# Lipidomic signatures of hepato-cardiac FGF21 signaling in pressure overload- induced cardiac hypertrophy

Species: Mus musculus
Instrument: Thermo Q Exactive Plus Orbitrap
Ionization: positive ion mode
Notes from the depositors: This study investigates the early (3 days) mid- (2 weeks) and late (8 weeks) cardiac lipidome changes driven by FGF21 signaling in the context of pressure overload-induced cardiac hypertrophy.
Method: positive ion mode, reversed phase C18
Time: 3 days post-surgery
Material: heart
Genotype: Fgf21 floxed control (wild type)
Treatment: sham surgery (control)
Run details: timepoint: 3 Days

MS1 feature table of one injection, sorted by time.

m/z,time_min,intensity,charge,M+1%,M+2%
756.5900,7.73,1.6e5,-,-,-
189.3663,7.73,1.3e5,-,-,-
730.5030,7.73,1.3e5,-,-,-
191.5583,7.73,1.3e5,-,-,-
726.5806,7.73,1.2e5,-,-,-
189.3643,7.73,9.8e4,-,-,-
192.5196,7.73,8.7e4,-,-,-
266.2835,7.73,8.1e4,-,-,-
364.2602,7.75,6.2e5,1,14,-
1494.0876,7.75,3.0e5,1,93,-
786.4837,7.75,1.7e5,-,-,-
606.5086,7.75,1.0e5,-,-,-
270.3148,7.75,9.7e4,-,-,-
195.1376,7.75,9.5e4,-,-,-
392.2635,7.75,9.2e4,-,-,-
191.5565,7.75,8.7e4,-,-,-
153.0695,7.75,7.7e4,-,-,-
432.2373,7.75,7.2e4,-,-,-
237.1479,7.75,7.2e4,-,-,-
770.5084,7.77,1.5e6,1,43,13
641.5502,7.77,5.5e5,1,30,-
730.5164,7.77,4.4e5,1,39,24
918.6036,7.77,3.6e5,-,-,-
910.6294,7.77,1.9e5,-,-,-
828.6203,7.77,1.7e5,-,-,-
228.1954,7.77,1.4e5,-,-,-
512.4150,7.77,1.1e5,-,-,-
747.8564,7.77,1.1e5,-,-,-
827.5592,7.79,1.9e5,-,-,-
242.2836,7.79,1.2e5,-,-,-
519.7136,7.79,9.6e4,-,-,-
227.1749,7.79,7.6e4,-,-,-
770.5689,7.81,2.2e5,-,-,-
334.3369,7.81,2.2e5,-,-,-
195.1223,7.81,1.8e5,-,-,-
170.1730,7.81,1.4e5,-,-,-
193.1220,7.81,1.0e5,-,-,-
860.6149,7.82,1.5e6,1,58,15
1490.0549,7.82,9.2e5,1,95,38
843.5838,7.82,5.2e5,1,57,-
